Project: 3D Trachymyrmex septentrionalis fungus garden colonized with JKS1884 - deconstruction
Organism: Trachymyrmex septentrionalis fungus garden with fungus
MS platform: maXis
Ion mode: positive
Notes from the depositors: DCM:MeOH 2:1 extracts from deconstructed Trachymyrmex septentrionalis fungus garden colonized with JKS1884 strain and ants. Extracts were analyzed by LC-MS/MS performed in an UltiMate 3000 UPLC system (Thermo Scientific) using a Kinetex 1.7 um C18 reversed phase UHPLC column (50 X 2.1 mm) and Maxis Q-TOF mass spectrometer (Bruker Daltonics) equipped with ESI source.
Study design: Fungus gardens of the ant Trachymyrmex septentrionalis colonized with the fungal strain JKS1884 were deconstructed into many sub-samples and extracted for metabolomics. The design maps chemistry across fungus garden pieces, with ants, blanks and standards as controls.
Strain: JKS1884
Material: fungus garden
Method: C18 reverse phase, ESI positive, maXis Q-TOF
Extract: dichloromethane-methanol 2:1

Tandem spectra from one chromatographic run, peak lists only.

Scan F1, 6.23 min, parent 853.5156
        MZ         RA
   612.408        999
   440.249        819
   653.362        568
   355.197        459
   613.409        381
   381.248        313
   809.452        307
   724.397        252
   296.196        230
   256.128        218
   509.306        206
   654.362        203
   441.252        194
   442.264        165
   568.310        154
   810.455        145
   655.373        110
   666.421        105
   382.252         85
   725.399         84
   594.397         81
   356.203         76
   581.366         66
   614.414         65
   469.269         60
   510.310         57
   297.199         55
   667.416         51

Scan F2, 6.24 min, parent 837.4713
        MZ         RA
   271.128        999
   384.212        848
   469.264        437
   385.215        175
   356.217        145
   272.132        145
   369.213        143
   257.115         99
   470.267         97
   142.087         93
   284.161         82
   102.056         69
   370.201         54
   383.226         45
   185.090         42
   266.146         38
   243.133         31
   273.136         30
   342.200         26
   386.228         25
   256.129         25
   328.189         25
   114.094         24
   167.082         23
   455.249         22
   285.163         21
   357.217         21
   355.201         16

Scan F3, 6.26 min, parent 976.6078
        MZ         RA
   483.281        999
   384.212        917
   568.334        585
   271.129        542
   484.284        297
   385.216        238
   409.283        235
   324.229        222
   569.338        194
   356.218         98
   485.285         76
   272.132         70
   298.211         60
   142.088         57
   570.343         52
   211.145         52
   342.205         43
   353.218         41
   325.231         39
   410.286         33
   268.163         31
   761.486         31
   114.093         25
   357.224         23
   386.207         22
   676.439         21
   183.148         20
   469.269         20

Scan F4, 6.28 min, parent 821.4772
        MZ         RA
   271.128        999
   384.212        910
   469.265        640
   385.215        192
   353.218        182
   268.165        181
   470.268        170
   272.131        131
   356.218        125
   142.087        100
   169.098         50
   328.187         37
   354.221         36
   269.168         31
   102.056         30
   257.112         28
   471.271         27
   357.221         27
   243.134         26
   370.195         26
   386.217         25
   455.251         19
   215.138         15
   273.132         13
   114.092         13
   325.221         12

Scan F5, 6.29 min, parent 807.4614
        MZ         RA
   370.196        999
   271.128        983
   455.250        500
   268.165        211
   371.199        200
   353.216        169
   257.112        158
   272.131        142
   456.252        127
   342.201        123
   356.179         92
   169.097         68
   142.086         67
   441.234         45
   314.169         37
   256.131         37
   369.212         33
   269.167         31
   343.205         31
   457.252         27
   229.117         27
   201.123         26
   102.056         25
   354.222         25
   258.116         25
   282.180         24
   372.198         20
   454.269         19

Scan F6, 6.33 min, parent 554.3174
        MZ         RA
   257.113        999
   370.197        237
   128.071        166
   258.116        136
   102.056         96
   342.202         81
   215.139         59
   371.200         48
   243.134         45
   469.263         26
   259.120         22
   197.125         22
   100.076         21
   103.062         17
   229.116         17
   343.204         15
   256.133         14
   216.143         13
   213.159         13

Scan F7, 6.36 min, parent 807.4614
        MZ         RA
   257.112        999
   370.196        852
   455.250        490
   268.166        205
   371.199        169
   342.202        150
   353.216        145
   456.253        133
   258.116        107
   128.071         79
   169.098         60
   269.167         31
   354.217         31
   457.256         28
   372.207         26
   102.057         22
   328.187         20
   369.209         19
   215.139         18
   343.210         17
   259.121         17
   243.132         14
   240.168         13
   325.222         13
   804.563         13
   256.131         13
   271.127         13
   170.098         10

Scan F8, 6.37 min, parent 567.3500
        MZ         RA
   270.144        999
   142.086        379
   383.229        275
   271.132        228
   256.129        220
   101.071        171
   242.151        125
   369.211        110
   384.229         95
   214.157         93
   564.640         71
   482.293         70
   128.070         65
   257.122         55
   114.094         49
   102.061         43
   341.225         42
   197.130         41
   483.308         38
   565.637         36
   215.143         33
   228.137         31
   211.146         27
   323.226         27
   143.095         25
   272.148         23
   115.096         21
   100.077         20

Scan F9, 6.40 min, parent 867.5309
        MZ         RA
   626.423        999
   440.250        620
   355.198        494
   667.378        470
   627.426        388
   381.248        371
   823.471        273
   454.265        237
   296.196        225
   256.129        217
   738.414        209
   509.305        184
   668.377        139
   612.407        135
   441.251        129
   824.472        122
   681.394        118
   568.308        107
   669.388        104
   666.416         96
   442.267         95
   356.199         90
   739.417         88
   510.311         77
   369.212         70
   628.426         66
   455.268         64
   382.256         62

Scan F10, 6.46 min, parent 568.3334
        MZ         RA
   271.128        999
   142.086        370
   384.211        197
   272.132        158
   256.128        107
   102.057        102
   296.195         94
   114.092         83
   215.136         77
   243.132         77
   483.283         56
   385.219         50
   185.092         48
   257.115         45
   197.126         42
   356.216         42
   183.149         42
   342.199         38
   225.127         31
   211.144         31
   355.194         29
   270.143         27
   313.193         26
   214.121         26
   143.093         26
   228.133         24
   258.117         22
   185.167         20

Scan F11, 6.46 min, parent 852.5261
        MZ         RA
   626.423        999
   440.249        711
   653.362        505
   355.197        406
   381.249        389
   627.427        358
   809.453        307
   296.196        246
   724.398        239
   509.308        224
   441.253        186
   256.129        172
   654.365        166
   612.408        155
   426.271        139
   810.456        131
   650.426        126
   568.307        118
   667.379         91
   725.404         86
   356.201         85
   565.371         81
   382.251         76
   454.266         72
   628.430         69
   510.309         69
   639.383         59
   613.411         55

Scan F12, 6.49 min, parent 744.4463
        MZ         RA
   744.444        999
   741.939        260
   741.437        247
   742.439        140
   742.941         60
   507.304         47
   215.174         47
   609.387         39
   609.887         39
   469.263         37
   271.131         35
   384.216         34
   507.807         32
   645.429         26
   591.828         18
   620.353         17
   409.282         15
   468.281         13
   483.286         13
   324.228         13
   610.385         12
   470.278         12
   621.366         11
   577.839         10
   386.232          9
   383.224          9
   620.859          9
   634.859          9

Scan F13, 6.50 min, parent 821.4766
        MZ         RA
   271.129        999
   384.212        656
   469.266        372
   268.166        180
   257.113        146
   385.217        137
   272.131        125
   353.217        114
   356.216        111
   370.196        110
   470.267         95
   142.087         93
   169.098         81
   455.252         62
   102.057         35
   354.220         34
   328.186         30
   371.201         28
   269.169         26
   243.134         26
   282.182         25
   114.093         23
   342.202         22
   357.224         21
   215.141         21
   258.116         17
   128.072         16
   386.215         16

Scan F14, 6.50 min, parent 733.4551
        MZ         RA
   271.129        999
   384.211        961
   469.265        787
   645.432        780
   215.176        462
   470.272        282
   370.197        273
   646.434        270
   257.113        210
   455.248        184
   353.221        183
   385.216        183
   272.131        131
   142.088        121
   356.217        109
   268.167         88
   409.282         83
   270.144         69
   367.231         68
   328.187         62
   647.432         59
   369.214         50
   324.229         49
   354.220         47
   383.230         46
   342.203         44
   456.250         44
   371.205         39

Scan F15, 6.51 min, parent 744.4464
        MZ         RA
   744.447        999
   384.216        538
   741.439        407
   271.129        403
   741.942        389
   469.274        306
   215.175        277
   645.444        207
   646.435        198
   409.281        191
   385.212        180
   383.222        175
   470.266        152
   742.449        145
   483.277        145
   270.143        137
   319.224        130
   398.238        108
   468.283        108
   201.163        104
   603.528        104
   216.178         95
   257.111         90
   184.079         89
   437.190         87
   568.347         87
   341.214         84
   610.407         81

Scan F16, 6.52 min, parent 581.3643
        MZ         RA
   270.145        999
   101.072        170
   383.229        148
   142.086        126
   242.146        101
   271.148         96
   185.092         94
   211.141         91
   271.128         87
   214.157         63
   355.232         54
   183.149         49
   384.231         36
   336.233         29
   256.129         29
   296.199         28
   175.113         24
   197.126         24
   338.216         24
   114.095         24
   157.106         24
   159.116         23
   297.207         21
   173.096         19
   355.203         19
   149.128         18
   497.310         18
   102.079         18

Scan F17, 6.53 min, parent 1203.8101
        MZ         RA
   581.365        999
   496.312        389
   582.365        388
   383.228        163
   270.144        141
   497.312        128
   409.280         90
   583.366         82
   567.349         63
   989.639         63
   990.639         50
   384.227         48
   271.149         25
   482.299         24
   568.356         24
   991.634         24
   410.284         22
   498.313         18
   440.287         17
   324.225         17
   584.360         15
   397.240         12
   385.220         11
   905.589         11
   904.614         10

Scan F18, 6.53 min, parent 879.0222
        MZ         RA
   454.264        999
   440.250        829
   648.404        807
   649.394        651
   667.375        621
   355.197        497
   369.214        479
   626.426        436
   256.128        412
   296.198        400
   681.393        387
   455.267        381
   823.473        367
   650.396        347
   627.424        339
   381.249        317
   738.421        229
   668.379        228
   356.200        211
   682.398        207
   634.391        180
   582.324        172
   441.249        163
   824.470        144
   669.389        141
   297.201        135
   509.308        123
   370.216        121

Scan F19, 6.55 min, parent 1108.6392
        MZ         RA
   454.265        999
   667.378        839
   823.469        514
   738.413        481
   369.213        366
   455.267        333
   668.381        264
   824.474        244
   582.325        219
   739.416        190
   270.147        162
  1108.648        125
   564.338        124
   910.500        109
   370.211        104
   456.272         87
  1005.578         77
   669.379         67
   440.248         64
   583.324         62
   355.192         59
   565.332         53
   256.129         53
   740.415         51
   825.470         47
   911.509         47
   681.384         35
   341.217         35

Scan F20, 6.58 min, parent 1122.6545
        MZ         RA
   454.267        999
   681.389        660
   355.195        389
   455.267        266
   837.487        252
   752.431        233
   682.396        212
   753.443        129
   582.324        123
   256.129        123
   838.488        109
  1122.649         82
   369.212         81
   924.516         78
   683.402         69
   583.332         60
   356.197         52
   456.275         51
   839.493         46
   327.199         41
   925.520         34
   299.176         33
   755.428         30
   754.434         28
   270.152         28
   669.388         28
   370.205         27
   183.145         27

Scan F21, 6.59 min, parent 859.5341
        MZ         RA
   626.423        999
   440.248        658
   667.378        648
   355.197        640
   454.265        487
   381.249        453
   627.425        335
   256.129        296
   296.196        294
   823.466        257
   509.308        236
   668.384        228
   426.270        224
   738.415        222
   441.252        174
   824.470        154
   568.307        136
   356.199        130
   455.267        122
   650.424        121
   382.253         91
   341.219         79
   565.372         77
   739.423         76
   510.309         71
   369.213         68
   313.187         65
   669.383         65

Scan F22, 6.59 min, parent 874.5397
        MZ         RA
   454.264        999
   626.425        666
   355.196        627
   681.396        363
   256.131        280
   627.428        272
   648.406        268
   381.251        253
   296.196        211
   455.271        201
   509.309        164
   649.406        162
   667.382        156
   837.489        152
   440.249        145
   682.396        144
   442.269        135
   369.215        116
   582.329        107
   468.283        103
   356.201        100
   752.435         88
   738.424         81
   211.145         80
   823.477         72
   669.393         69
   246.181         67
   838.483         66

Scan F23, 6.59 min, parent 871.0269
        MZ         RA
   454.265        999
   626.423        612
   648.406        596
   355.198        573
   667.378        440
   381.249        429
   256.129        332
   455.269        317
   296.198        288
   440.249        268
   649.412        259
   369.214        252
   627.420        244
   681.392        230
   823.468        187
   668.379        181
   468.279        162
   509.308        155
   442.267        147
   738.412        134
   612.405        129
   824.474        117
   356.201        113
   582.324        112
   837.485        110
   441.251        104
   666.424        100
   270.147         92

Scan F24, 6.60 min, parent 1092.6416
        MZ         RA
   454.265        999
   667.375        542
   355.200        422
   668.390        252
   738.414        252
   823.475        244
   440.242        168
   894.510        168
   455.269        164
   739.410        161
   544.363        135
   824.475        120
   545.365        108
   377.313        106
   256.130         86
  1092.637         77
   582.320         70
   411.326         70
   588.331         63
   825.468         62
   313.181         58
   895.507         56
   359.186         54
   583.331         51
   669.391         51
   724.400         51
   740.418         50
   721.403         50

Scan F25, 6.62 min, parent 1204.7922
        MZ         RA
   582.350        999
   497.296        480
   583.353        326
   384.212        193
   409.281        153
   498.299        116
   990.627         83
   271.128         68
   584.354         53
   991.633         46
   385.215         44
   410.283         38
   312.226         34
   568.332         30
   324.225         28
   567.355         20
   356.219         20
   499.301         20
   905.572         18
   992.625         14
   483.277         14
   679.413         11

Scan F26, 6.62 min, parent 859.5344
        MZ         RA
   626.422        999
   454.264        950
   667.374        597
   355.196        544
   381.247        506
   627.421        309
   296.197        279
   509.310        232
   256.130        215
   455.270        212
   823.478        201
   612.413        147
   668.374        145
   738.425        144
   824.463        142
   426.269        135
   440.251        134
   382.252        132
   739.418        130
   211.144        129
   582.318        121
   650.423        118
   356.201        117
   639.384         95
   341.219         93
   441.252         85
   327.206         82
   806.512         82

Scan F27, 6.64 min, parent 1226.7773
        MZ         RA
  1226.785        999
   419.251        477
   684.453        411
   544.358        137
   685.448        122
   666.447        121
   440.268        108
   553.357        105
   588.334         84
   422.260         79
   535.351         75
   420.245         71
   411.327         68
   467.304         65
   378.320         64
   566.349         64
   175.112         61
   384.223         61
   353.236         60
   134.038         60
   288.157         60
   270.139         59
   332.220         58
   554.343         56
   376.310         55
   545.351         53
   684.360         53
   572.372         49

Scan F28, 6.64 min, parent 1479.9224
        MZ         RA
  1479.913        999
   566.345        251
   544.369        227
   299.172        141
   377.317        137
   588.316        122
   706.429        104
   411.325        103
   626.413         87
   253.201         86
   257.124         86
   221.122         81
   216.100         80
   918.557         75
   567.341         73
   242.164         72
   427.239         71
   682.621         71
   300.129         70
   134.044         69
   136.071         69
   763.392         69
   240.099         67
   504.234         67
   836.506         67
  1176.607         67
   852.449         66
   191.106         65

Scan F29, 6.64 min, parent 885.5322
        MZ         RA
   648.409        999
   454.266        905
   369.209        519
   649.400        473
   468.274        414
   455.271        411
   681.399        402
   381.251        321
   296.196        313
   626.427        289
   837.489        262
   634.388        255
   256.133        213
   355.202        191
   544.360        189
   627.429        171
   662.428        171
   393.314        165
   370.214        163
   437.198        151
   650.407        146
   470.293        143
   682.385        141
   442.267        138
   440.249        133
   752.425        132
   377.320        121
   696.414        121

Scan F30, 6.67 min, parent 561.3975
        MZ         RA
   561.398        999
   372.243         39
   559.382         39
   114.130         35
   120.083         30
   129.070         26
   199.108         25
   333.197         24
   233.108         22
   284.320         21
   196.142         21
   184.087         20
   185.095         20
   274.153         20
   217.128         19
   245.126         19
   191.068         19
   315.125         19
   119.083         19
   160.124         19
   228.135         19
   423.219         19
   461.303         19
   125.003         19
   148.090         18
   383.290         18
   419.037         17
   467.295         17

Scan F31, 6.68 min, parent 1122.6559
        MZ         RA
   454.265        999
   681.395        810
   837.487        439
   369.213        371
   682.398        346
   752.431        340
   455.272        258
   582.326        201
   838.497        147
   270.145        131
   753.435        111
   370.215         98
  1122.655         81
   683.401         69
   468.283         68
   469.290         53
   924.506         52
   384.230         47
   583.325         46
   456.264         43
   925.522         38
   754.444         38
   839.494         36
   596.337         35
   313.187         34
  1019.608         32
   355.194         30
   669.389         27

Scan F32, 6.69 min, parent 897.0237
        MZ         RA
   897.027        999
   454.264        395
   649.401        222
   369.211        204
   648.398        199
   296.195        129
   451.317        122
   681.396        122
   626.422        119
   837.460        112
   582.323        111
   229.155         99
   682.390         86
   838.503         82
   752.431         78
   271.153         75
   468.284         75
   465.303         74
   893.545         73
   185.088         71
   469.304         69
   650.436         69
   457.207         68
   894.030         68
   753.424         65
   838.469         64
   664.366         61
   319.167         59

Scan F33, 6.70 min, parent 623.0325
        MZ         RA
   623.031        999
   540.005        893
   477.990        354
   558.016        308
   475.994        226
   393.969        193
   455.987        181
   413.974        136
   415.971        113
   541.010        113
   331.953        106
   351.960         66
   290.927         58
   289.944         55
   296.198         54
   211.145         47
   353.955         46
   457.982         44
   373.965         44
   333.949         39
   395.966         38
   478.987         37

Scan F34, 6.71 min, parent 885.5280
        MZ         RA
   648.407        999
   454.261        704
   681.392        699
   369.212        559
   468.281        486
   649.410        299
   270.143        286
   455.270        228
   626.425        214
   229.158        181
   296.196        160
   582.326        159
   682.399        145
   837.481        142
   228.172        139
   753.425        126
   634.380        126
   355.205        121
   752.431        120
   199.104        105
   531.285        104
   440.251         96
   381.251         95
   838.490         85
   456.270         84
   469.301         83
   382.239         76
   695.409         75

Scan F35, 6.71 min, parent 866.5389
        MZ         RA
   454.262        999
   626.422        898
   355.196        685
   681.395        500
   381.250        409
   256.127        312
   627.424        295
   296.195        291
   682.393        222
   426.268        210
   837.491        206
   369.212        198
   455.271        195
   509.310        174
   752.435        163
   468.281        155
   440.255        137
   582.326        130
   341.221        112
   356.200         93
   650.417         92
   384.226         81
   823.473         81
   211.147         76
   806.526         72
   382.254         71
   838.503         67
   229.157         66

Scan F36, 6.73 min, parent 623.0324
        MZ         RA
   623.031        999
   540.005        998
   477.989        390
   558.015        316
   475.993        215
   393.970        208
   455.986        206
   415.970        165
   413.976        148
   331.952        131
   541.009        126
   351.959         99
   289.942         58
   457.983         53
   352.944         52
   269.936         52
   353.953         51
   287.947         48
   291.939         47
   395.966         43
   478.984         42
   329.957         40
   125.993         38
   211.143         36

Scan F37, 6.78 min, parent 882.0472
        MZ         RA
   468.285        999
   626.422        679
   369.214        566
   454.265        565
   695.408        451
   381.248        389
   469.279        369
   256.127        328
   355.200        321
   442.265        292
   627.435        262
   455.268        223
   648.399        212
   509.310        211
   837.480        207
   640.431        201
   681.386        197
   296.193        195
   766.446        193
   667.372        185
   270.145        181
   383.225        179
   370.213        148
   382.253        146
   851.500        134
   649.403        127
   440.250        124
   211.145        123

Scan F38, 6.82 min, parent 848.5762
        MZ         RA
   848.583        999
   602.429        321
   184.075        224
   603.444        131
   788.551        108
   509.289         78
   385.229         59
   529.328         55
    95.088         52
   297.151         48
   663.446         46
   775.477         46
   141.108         46
   170.122         44
   384.224         42
   448.301         42
   645.034         42
   355.189         40
   102.041         39
   363.179         39
   462.289         39
   473.016         39
   307.141         38
   312.202         38
   493.235         38
   667.433         38
   814.510         38
   601.206         38

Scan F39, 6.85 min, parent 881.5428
        MZ         RA
   468.281        999
   626.423        692
   369.214        570
   695.410        459
   469.285        330
   270.144        292
   381.250        282
   627.426        282
   696.418        209
   442.262        195
   851.499        164
   296.198        157
   509.311        126
   370.218        117
   766.451        112
   669.397         97
   666.413         94
   510.314         93
   596.341         91
   581.368         83
   628.425         78
   470.283         75
   767.444         71
   443.273         67
   382.253         67
   670.408         62
   384.227         61
   454.269         55

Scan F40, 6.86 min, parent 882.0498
        MZ         RA
   468.280        999
   626.422        670
   369.212        610
   695.406        428
   469.283        326
   381.243        299
   270.146        295
   627.427        189
   509.309        182
   296.196        170
   696.411        161
   442.267        156
   454.265        155
   851.493        119
   766.442        115
   666.418        112
   370.218        111
   628.422         94
   669.403         91
   640.436         87
   596.344         69
   822.521         67
   443.272         64
   768.469         62
   837.486         58
   371.221         55
   767.471         55
   581.360         55

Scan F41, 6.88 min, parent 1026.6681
        MZ         RA
   368.253        999
   467.322        824
   524.341        526
   369.257        294
   390.251        293
   340.259        263
   525.344        252
   270.217        228
   560.351        224
   255.171        187
   637.429        184
   468.320        180
   503.333        180
   213.195        114
   271.217        104
   286.236        101
   439.327         97
   638.430         92
   561.359         88
   284.334         71
   391.251         69
   270.179         68
   504.336         64
   736.530         63
   772.505         55
   456.334         49
   268.228         42
   231.203         40

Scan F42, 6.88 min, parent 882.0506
        MZ         RA
   468.278        999
   626.421        767
   383.224        476
   369.208        386
   695.409        350
   454.264        346
   627.420        331
   270.142        305
   381.250        279
   469.278        272
   509.310        230
   851.497        214
   395.264        197
   681.390        195
   384.238        186
   355.201        173
   455.272        170
   442.261        166
   596.334        161
   640.436        158
   641.438        151
   296.186        120
   837.470        117
   296.204        114
   370.207        111
   669.388        111
   443.265        107
   682.389        101

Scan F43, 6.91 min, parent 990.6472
        MZ         RA
   990.648        999
   744.507        193
   988.622        102
   242.154         79
   335.185         71
   377.266         68
   745.503         65
   215.132         54
   260.204         54
   597.129         49
   542.168         47
   128.083         44
   278.091         43
   377.315         42
   105.068         40
   431.273         40
   196.109         39
   305.162         39
   543.330         39
   594.358         39
   489.268         38
   611.348         38
   293.198         36
   410.245         36
   516.304         36
   310.209         36
   315.183         35
   469.291         35

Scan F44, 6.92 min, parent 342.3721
        MZ         RA
   324.360        999
   342.372        505
   325.366        211
   288.174         91
   284.327         90
   282.316         80
   173.090         71
    97.103         67
   202.106         65
   295.299         57
   123.115         49
   185.175         49
   130.079         48
   179.144         41
   296.238         40
   153.068         38
   281.120         37
   219.132         37
   247.106         36
   295.188         35
   110.094         35
   129.038         35
   159.108         35
   282.720         35
   161.059         34

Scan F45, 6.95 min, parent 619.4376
        MZ         RA
   619.438        999
   540.006        733
   477.989        266
   558.017        231
   393.969        143
   455.990        134
   475.995        131
   415.973        105
   413.976         85
   331.954         77
   351.960         62
   541.010         53
   457.982         49
   289.941         44
   353.957         38
   290.925         37
   287.948         33
   395.968         27
   269.938         25
   478.986         25
   333.947         25
   411.976         24
   416.962         24
   292.926         24
   245.936         22
   373.962         21
   329.954         20
   311.948         19

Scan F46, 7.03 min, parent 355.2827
        MZ         RA
   355.280        999
   338.377        724
   296.331        707
   339.382        182
   297.330        140
   100.114         29
   284.327         27
   263.235         15
   183.100         12
   149.133         11
   175.151         11
   119.085         11
   311.315         11
   298.345         11
   100.077         11
   147.114         11
   245.226         10
   161.128         10
   131.084         10
   107.086         10
   123.121         10
   202.104         10
   160.123          9
    95.087          8
   283.303          8
   169.072          8
   282.319          8
   147.149          8

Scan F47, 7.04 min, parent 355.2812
        MZ         RA
   355.282        999
   338.377        961
   296.330        462
   339.379        178
   297.335        124
   100.115         27
   282.316         20
   340.385         13
   311.298         13
   109.104         12
   284.340         12
   173.084         10

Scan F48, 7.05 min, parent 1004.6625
        MZ         RA
  1004.666        999
   758.515        105
   759.518         44
   944.646         30
  1002.643         26
   519.265         23
   531.294         15
   945.631         14
   760.522         13
   520.266         11
   497.270         10
   381.246         10
   532.282          9
   538.347          8
   310.213          7
   946.645          6
   355.199          6
   311.164          6
   947.638          6
   519.346          5
   631.367          5
  1002.503          5
   544.404          5
   585.352          5
   756.499          5
   504.355          5
   135.116          5
   151.112          5

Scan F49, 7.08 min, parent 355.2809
        MZ         RA
   338.377        999
   296.331        391
   339.381        189
   297.333         79
   355.283         39
   100.114         30
   282.316         20
   298.343         17
   284.320         14
   121.028         13
   109.105         12
   258.169         11

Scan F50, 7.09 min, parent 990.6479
        MZ         RA
   990.647        999
   744.499         95
   519.258         76
   745.506         41
   930.633         16
   746.507         15
   931.622         14
   520.257         14
   988.644         12
   625.286          5
   932.629          5
   317.170          5

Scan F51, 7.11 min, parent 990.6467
        MZ         RA
   990.646        999
   519.257         87
   744.496         54
   745.494         30
   173.130         18
   164.923         17
   166.080         17
   986.527         17
   520.267         17
   402.184         16
   195.099         16
   149.130         15
   378.265         15
   214.148         15
   349.249         15
   535.302         15
   923.500         15
   107.089         15
   503.319         15
   472.232         14
   425.211         14
   482.341         14
   291.189         14
   307.106         14
   371.186         13
   267.231         13
   339.210         13
   491.318         13
